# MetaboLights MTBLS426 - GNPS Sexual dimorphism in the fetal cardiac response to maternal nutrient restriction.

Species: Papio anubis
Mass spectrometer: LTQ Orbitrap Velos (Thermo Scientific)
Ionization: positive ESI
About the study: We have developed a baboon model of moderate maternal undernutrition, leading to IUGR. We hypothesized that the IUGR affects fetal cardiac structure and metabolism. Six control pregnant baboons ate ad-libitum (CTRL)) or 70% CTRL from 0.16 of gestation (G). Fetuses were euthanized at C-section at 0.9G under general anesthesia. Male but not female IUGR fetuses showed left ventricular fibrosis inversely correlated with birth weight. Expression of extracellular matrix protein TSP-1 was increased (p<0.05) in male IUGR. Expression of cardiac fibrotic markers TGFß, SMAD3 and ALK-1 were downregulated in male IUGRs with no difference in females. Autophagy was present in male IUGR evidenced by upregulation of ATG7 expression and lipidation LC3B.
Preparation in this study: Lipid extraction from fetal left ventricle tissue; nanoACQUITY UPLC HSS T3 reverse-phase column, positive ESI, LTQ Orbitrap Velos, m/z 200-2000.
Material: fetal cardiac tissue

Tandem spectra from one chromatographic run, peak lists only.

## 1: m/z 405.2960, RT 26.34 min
345.264 (100) | 346.258 (31) | 387.326 (31)
318.039 (27) | 347.331 (18) | 335.122 (17)
193.046 (16) | 388.472 (9) | 195.204 (8)
380.412 (7) | 397.174 (7) | 373.447 (7)
209.107 (7) | 319.150 (6) | 279.004 (6)
333.281 (5) | 234.216 (5) | 248.819 (5)
151.104 (5) | 261.272 (4) | 263.195 (4)
327.042 (4) | 370.333 (4) | 223.279 (3)
349.366 (3) | 177.210 (3) | 171.162 (3)
331.242 (3)

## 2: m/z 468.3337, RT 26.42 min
296.322 (100) | 468.335 (88) | 450.324 (65)
294.315 (57) | 314.332 (53) | 295.319 (42)
312.325 (23) | 313.329 (22) | 394.298 (19)
393.295 (5) | 449.322 (4) | 448.318 (3)

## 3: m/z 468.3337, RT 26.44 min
450.401 (100) | 449.421 (47) | 314.381 (17)
313.368 (15) | 312.368 (8) | 448.435 (6)
425.438 (4) | 451.441 (3) | 296.368 (2)
459.800 (2)

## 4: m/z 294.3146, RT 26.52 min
277.286 (100) | 83.875 (70) | 234.193 (20)
258.250 (20) | 202.252 (19) | 95.992 (19)
124.126 (16) | 143.012 (16) | 236.277 (16)
262.183 (13) | 97.090 (11) | 95.100 (10)
224.743 (9) | 230.257 (9) | 217.096 (9)
266.054 (8) | 165.163 (8) | 193.952 (6)
259.247 (5) | 85.115 (4)

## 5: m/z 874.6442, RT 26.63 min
311.303 (100) | 857.719 (90) | 856.841 (20)
443.385 (7) | 815.590 (5) | 355.369 (4)
813.656 (3) | 838.692 (2) | 547.532 (2)

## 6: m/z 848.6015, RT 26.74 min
730.571 (100) | 798.644 (76) | 676.518 (75)
830.718 (70) | 816.673 (46) | 812.680 (21)
780.623 (20) | 183.973 (19) | 789.693 (15)
760.635 (7) | 707.660 (6) | 689.582 (4)
341.403 (3) | 831.510 (3) | 794.700 (2)
665.689 (2) | 662.593 (2) | 731.308 (2)

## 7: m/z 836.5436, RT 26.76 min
777.614 (100) | 818.662 (23) | 653.625 (13)
651.645 (12) | 776.931 (5) | 778.224 (4)
695.717 (3) | 800.709 (3) | 775.645 (3)
184.099 (2)

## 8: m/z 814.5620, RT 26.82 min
796.753 (100) | 184.024 (21) | 714.640 (17)
755.663 (11) | 674.631 (9) | 795.906 (6)
754.648 (5) | 778.715 (5) | 673.695 (4)
629.661 (3) | 574.420 (3)

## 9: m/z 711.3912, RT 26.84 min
653.505 (100) | 652.600 (33) | 693.617 (19)
570.581 (19) | 184.061 (12) | 651.329 (11)
569.539 (11) | 694.637 (9) | 638.492 (6)
692.688 (6) | 667.512 (4) | 599.609 (4)
556.263 (4) | 668.636 (4) | 661.734 (4)
686.652 (4) | 591.556 (4) | 327.341 (3)
582.467 (3) | 444.407 (3) | 675.636 (3)
617.700 (3) | 627.629 (3) | 646.120 (3)
427.274 (3) | 637.640 (3) | 447.399 (3)
704.639 (3)

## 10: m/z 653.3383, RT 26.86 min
597.399 (100) | 598.475 (11) | 367.329 (8)
447.301 (6) | 636.577 (6) | 621.495 (6)
311.159 (5) | 385.378 (5) | 635.434 (4)
353.271 (3) | 541.234 (3) | 391.228 (3)
337.242 (3) | 593.481 (3) | 335.248 (3)
622.535 (2)

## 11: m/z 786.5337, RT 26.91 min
183.990 (100) | 768.638 (43) | 645.498 (15)
727.650 (4) | 504.375 (4) | 726.644 (3)
686.746 (3) | 750.576 (3) | 627.635 (3)
662.694 (3) | 601.683 (3) | 661.684 (2)
423.343 (2)

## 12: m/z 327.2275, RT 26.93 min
199.070 (100) | 251.123 (86) | 309.375 (64)
133.152 (49) | 285.152 (32) | 267.185 (29)
213.111 (23) | 299.346 (21) | 185.140 (18)
269.249 (17) | 283.258 (17) | 281.334 (16)
175.137 (15) | 255.201 (15) | 227.228 (11)
177.095 (11) | 268.234 (11) | 173.187 (11)
184.050 (10) | 308.363 (10) | 241.116 (10)
228.176 (8) | 197.110 (7) | 235.242 (7)
125.097 (7) | 251.916 (6) | 207.137 (6)
83.059 (6)

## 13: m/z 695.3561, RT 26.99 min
184.073 (100) | 637.333 (13) | 185.077 (9)
304.355 (6) | 259.311 (5) | 313.149 (5)
254.241 (5) | 315.183 (5) | 655.440 (4)
157.839 (4)

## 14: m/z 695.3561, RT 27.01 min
637.489 (100) | 677.540 (26) | 184.095 (17)
686.662 (13) | 635.437 (11) | 651.633 (10)
642.243 (9) | 569.575 (9) | 678.507 (8)
619.578 (7) | 633.857 (6) | 644.561 (6)
554.459 (6) | 610.306 (6) | 570.718 (6)
185.104 (6) | 636.530 (6) | 571.545 (5)
609.438 (5) | 597.702 (5) | 557.693 (5)
272.094 (5) | 495.544 (5) | 676.581 (5)
430.851 (5) | 596.339 (4) | 613.567 (4)
522.943 (4)

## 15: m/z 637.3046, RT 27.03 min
581.362 (100) | 393.145 (31) | 629.013 (18)
525.285 (11) | 337.054 (10) | 619.561 (7)
469.264 (7) | 353.247 (4) | 413.154 (3)
449.245 (3) | 502.978 (3) | 363.313 (2)

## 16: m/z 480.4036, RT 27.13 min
462.361 (100) | 463.458 (85) | 267.234 (68)
295.291 (43) | 339.365 (30) | 311.288 (28)
351.355 (26) | 301.262 (26) | 283.245 (23)
421.407 (22) | 104.042 (21) | 337.260 (19)
227.020 (18) | 471.483 (17) | 189.135 (17)
207.243 (17) | 309.195 (16) | 240.269 (16)
255.236 (14) | 325.275 (14) | 281.262 (13)
269.276 (13) | 420.448 (13) | 161.101 (13)
111.084 (11) | 323.383 (11) | 391.106 (11)
180.995 (11)

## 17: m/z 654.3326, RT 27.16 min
638.307 (100) | 599.279 (59) | 654.336 (48)
598.273 (19) | 469.053 (11) | 112.907 (10)
312.008 (9) | 465.698 (9) | 513.311 (9)
184.072 (9) | 628.269 (9) | 453.161 (8)
119.981 (8) | 536.270 (8) | 565.478 (8)
386.127 (7)

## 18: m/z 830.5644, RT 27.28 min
812.679 (100) | 184.018 (21) | 794.683 (20)
813.756 (17) | 311.387 (16) | 689.637 (16)
771.632 (10) | 690.642 (10) | 671.621 (6)
796.756 (5) | 674.661 (4) | 341.387 (4)
798.828 (4) | 830.575 (4) | 795.700 (3)
653.692 (3) | 769.659 (3) | 672.581 (3)
618.533 (3) | 590.445 (3) | 742.681 (3)
770.678 (2) | 477.460 (2) | 776.785 (2)
439.465 (2)

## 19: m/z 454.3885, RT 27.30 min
395.462 (100) | 437.489 (57) | 297.274 (45)
436.448 (42) | 293.315 (35) | 283.282 (28)
255.188 (27) | 311.315 (23) | 325.392 (22)
241.254 (21) | 339.401 (19) | 269.314 (18)
275.334 (15) | 445.672 (12) | 398.439 (11)
424.016 (9) | 181.119 (9) | 177.130 (8)
397.426 (7) | 270.266 (7) | 413.402 (7)
394.406 (7) | 443.141 (6) | 424.794 (6)
209.171 (6) | 389.855 (6) | 294.302 (5)
251.290 (5)

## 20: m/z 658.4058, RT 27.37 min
517.452 (100) | 640.509 (93) | 641.577 (10)
615.498 (7) | 183.977 (5) | 459.371 (5)
598.408 (3) | 392.334 (3) | 599.540 (3)

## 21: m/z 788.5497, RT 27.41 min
770.649 (100) | 771.683 (39) | 312.336 (26)
311.364 (25) | 184.021 (25) | 313.321 (9)
603.777 (5) | 647.703 (3) | 729.757 (2)

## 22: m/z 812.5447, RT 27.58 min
794.645 (100) | 183.992 (41) | 753.574 (30)
627.576 (12) | 671.640 (12) | 752.690 (10)
776.629 (6) | 629.633 (6) | 795.674 (4)
735.537 (3) | 653.618 (3) | 674.587 (3)
769.547 (2) | 572.421 (2) | 628.713 (2)
754.641 (2)

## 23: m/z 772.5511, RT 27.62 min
754.680 (100) | 184.024 (63) | 532.427 (36)
631.575 (13) | 713.636 (6) | 613.668 (5)
736.764 (4) | 648.767 (3) | 755.673 (2)

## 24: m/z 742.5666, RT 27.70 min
725.676 (100) | 311.354 (94) | 725.039 (11)
443.411 (6) | 355.351 (2)

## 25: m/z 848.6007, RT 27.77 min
730.610 (100) | 798.703 (94) | 676.592 (86)
830.717 (70) | 816.712 (51) | 812.701 (24)
183.963 (21) | 780.707 (19) | 789.677 (9)
707.647 (8) | 341.377 (4) | 675.856 (3)
392.431 (3) | 831.831 (3) | 689.766 (3)
663.858 (2) | 787.617 (2)

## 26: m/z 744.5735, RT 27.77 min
184.073 (100) | 312.298 (90) | 311.294 (87)
313.301 (55) | 133.086 (11) | 125.000 (3)
134.089 (3)

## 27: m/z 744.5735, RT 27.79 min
727.710 (100) | 312.336 (38) | 311.341 (35)
313.350 (22) | 727.035 (16) | 184.046 (11)
603.681 (4) | 728.318 (2)

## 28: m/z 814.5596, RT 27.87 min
796.678 (100) | 714.565 (54) | 184.000 (30)
674.564 (30) | 755.604 (14) | 778.684 (12)
795.673 (9) | 574.417 (8) | 673.672 (6)
629.668 (6) | 754.572 (5) | 631.630 (2)

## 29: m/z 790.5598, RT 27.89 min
772.642 (100) | 605.652 (22) | 183.988 (22)
754.583 (5) | 690.553 (5) | 731.638 (4)
771.677 (3) | 649.641 (3) | 660.555 (2)

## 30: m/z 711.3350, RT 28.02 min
184.073 (100) | 599.254 (13) | 369.177 (8)
185.077 (7) | 617.582 (6) | 486.946 (6)
685.305 (6) | 464.368 (6) | 513.248 (6)
677.663 (5) | 183.932 (5) | 574.457 (5)
546.084 (5) | 554.266 (5) | 240.907 (5)
450.967 (4) | 115.130 (4)

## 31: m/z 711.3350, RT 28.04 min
655.540 (100) | 184.134 (100) | 693.656 (74)
651.469 (58) | 653.620 (52) | 650.193 (43)
585.415 (41) | 667.578 (39) | 587.440 (30)
652.731 (26) | 694.657 (25) | 692.889 (25)
688.365 (21) | 570.566 (16) | 623.295 (14)
638.618 (14) | 583.508 (13) | 643.938 (12)
558.880 (12) | 405.383 (12) | 560.474 (12)
675.896 (12) | 379.403 (12) | 591.639 (12)
440.022 (12) | 668.671 (12) | 451.398 (11)
557.857 (10)

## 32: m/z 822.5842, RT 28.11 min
650.584 (100) | 772.701 (65) | 804.698 (63)
704.655 (30) | 790.686 (23) | 754.657 (17)
184.062 (16) | 786.664 (16) | 763.631 (9)
681.764 (6) | 637.694 (5) | 779.686 (2)
390.391 (2)

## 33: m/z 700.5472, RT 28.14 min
312.298 (100) | 311.294 (85) | 313.301 (64)
184.073 (15) | 133.086 (10) | 134.089 (3)
517.381 (3)

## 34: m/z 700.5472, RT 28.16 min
683.577 (100) | 312.307 (27) | 311.319 (22)
313.284 (17) | 682.685 (7) | 684.214 (2)

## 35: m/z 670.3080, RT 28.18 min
184.073 (100) | 312.297 (11) | 311.294 (9)
283.263 (8) | 611.353 (5) | 402.255 (5)
183.902 (4) | 154.202 (4) | 617.927 (4)
260.971 (4) | 434.097 (4) | 135.014 (4)
214.941 (3)

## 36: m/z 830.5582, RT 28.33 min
812.604 (100) | 742.541 (31) | 689.574 (30)
794.629 (25) | 183.987 (23) | 674.454 (14)
771.615 (12) | 690.491 (10) | 341.341 (7)
671.630 (5) | 796.750 (5) | 653.624 (5)
730.640 (5) | 776.719 (4) | 590.465 (4)
798.636 (4) | 700.528 (3) | 769.573 (3)
548.373 (3) | 787.495 (3) | 647.515 (3)
813.637 (3) | 392.444 (3) | 660.605 (2)
780.847 (2) | 313.217 (2) | 645.556 (2)
672.588 (2)

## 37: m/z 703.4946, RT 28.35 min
703.496 (100) | 184.073 (33) | 125.000 (2)

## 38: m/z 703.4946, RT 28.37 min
183.997 (100) | 685.656 (51) | 686.728 (12)
364.338 (10) | 654.456 (9) | 581.233 (7)
562.565 (6) | 399.454 (5) | 661.466 (5)
561.604 (5) | 643.535 (5) | 687.502 (5)

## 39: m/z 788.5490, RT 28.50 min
770.591 (100) | 183.975 (43) | 603.672 (15)
647.560 (10) | 752.534 (7) | 729.622 (6)
614.487 (6) | 611.559 (5) | 771.392 (3)
629.696 (3) | 185.015 (2) | 754.619 (2)
690.711 (2) | 548.481 (2)

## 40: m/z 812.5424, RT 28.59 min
794.608 (100) | 753.550 (60) | 183.986 (42)
671.655 (10) | 627.579 (10) | 629.574 (6)
776.501 (5) | 653.541 (4) | 793.988 (4)
735.600 (4) | 752.784 (4) | 712.586 (4)
754.585 (3) | 572.363 (2) | 751.681 (2)

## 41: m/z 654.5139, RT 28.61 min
638.650 (100) | 312.350 (36) | 311.370 (27)
637.753 (8)

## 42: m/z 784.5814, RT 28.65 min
183.981 (100) | 766.558 (26) | 725.674 (19)
767.541 (19) | 643.619 (12) | 599.577 (9)
185.051 (5) | 601.722 (5) | 726.688 (4)
723.258 (4) | 705.066 (3) | 661.766 (3)
748.663 (3) | 724.585 (3) | 686.654 (3)
716.662 (3) | 364.335 (3) | 520.305 (3)
613.720 (2) | 376.039 (2) | 741.003 (2)
731.570 (2)

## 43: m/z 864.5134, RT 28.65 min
184.073 (100) | 341.304 (30) | 395.316 (16)
681.507 (13) | 163.075 (13) | 121.065 (11)
125.000 (7) | 159.080 (7) | 187.074 (6)
185.077 (5) | 95.085 (5) | 149.060 (5)
563.387 (4) | 107.049 (4) | 135.080 (4)
109.101 (3) | 97.100 (3) | 147.080 (3)
177.090 (3) | 545.382 (3) | 175.075 (3)
131.085 (3) | 747.614 (3) | 376.372 (2)
639.666 (2) | 516.718 (2) | 734.142 (2)
408.923 (2)

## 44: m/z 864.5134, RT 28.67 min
846.719 (100) | 723.584 (66) | 533.511 (53)
341.273 (35) | 805.708 (33) | 571.490 (29)
668.538 (28) | 656.572 (27) | 577.473 (26)
694.482 (24) | 563.466 (21) | 704.449 (20)
828.738 (19) | 439.288 (18) | 674.453 (17)
559.551 (16) | 686.380 (15) | 545.466 (15)
814.691 (14) | 675.567 (14) | 705.640 (13)
832.578 (13) | 682.555 (9) | 718.465 (9)
700.478 (9) | 580.398 (8) | 804.622 (8)
803.614 (7)

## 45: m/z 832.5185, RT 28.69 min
814.666 (100) | 796.680 (35) | 691.687 (28)
573.474 (13) | 183.963 (12) | 673.651 (12)
341.338 (11) | 655.626 (10) | 773.514 (10)
798.795 (9) | 714.644 (8) | 778.696 (6)
647.648 (5) | 464.493 (4) | 815.801 (4)
744.662 (3) | 789.657 (3) | 696.623 (3)
591.630 (3) | 800.829 (3) | 771.988 (3)
780.627 (3) | 637.723 (3) | 753.653 (3)
782.753 (3) | 358.369 (2) | 674.615 (2)
340.396 (2)

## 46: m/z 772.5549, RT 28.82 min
754.579 (100) | 183.997 (36) | 532.348 (11)
631.638 (8) | 736.639 (5) | 713.615 (2)
755.520 (2) | 409.348 (2)

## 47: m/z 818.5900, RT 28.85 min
800.704 (100) | 782.823 (18) | 633.710 (13)
183.992 (9) | 677.622 (7) | 759.613 (6)
786.608 (3) | 718.727 (2)

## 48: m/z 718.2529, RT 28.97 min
701.359 (100) | 184.014 (55) | 577.663 (33)
700.361 (25) | 620.704 (7) | 658.544 (6)
451.121 (6) | 533.501 (5) | 674.171 (5)
657.019 (5) | 686.713 (5) | 593.686 (5)
659.397 (5) | 478.317 (5) | 537.519 (4)
502.759 (4) | 626.517 (4) | 660.642 (3)
625.566 (3) | 590.818 (3) | 517.498 (3)
390.302 (3) | 662.546 (3) | 393.938 (3)
650.447 (3) | 689.113 (2) | 583.458 (2)
674.857 (2)

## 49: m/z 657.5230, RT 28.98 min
312.298 (100) | 313.301 (66) | 311.294 (51)
314.304 (35) | 133.086 (15) | 184.073 (6)
134.089 (3) | 342.123 (3) | 184.036 (3)
486.582 (3) | 585.419 (3) | 202.013 (3)
348.762 (3) | 573.987 (3) | 116.938 (2)

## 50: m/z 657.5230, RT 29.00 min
640.557 (100) | 312.307 (27) | 313.306 (17)
639.543 (14) | 591.090 (12) | 314.387 (7)
597.500 (7) | 311.357 (6) | 599.521 (5)
591.906 (4) | 613.609 (3) | 375.837 (3)
635.661 (3) | 341.407 (2) | 393.919 (2)

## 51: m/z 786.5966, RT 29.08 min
183.932 (100) | 768.609 (34) | 645.646 (16)
769.693 (6) | 750.661 (4) | 743.645 (4)
726.530 (4) | 727.600 (4) | 184.959 (3)
614.639 (3) | 777.424 (3) | 663.615 (3)
423.323 (3) | 728.629 (2) | 601.658 (2)
659.788 (2)
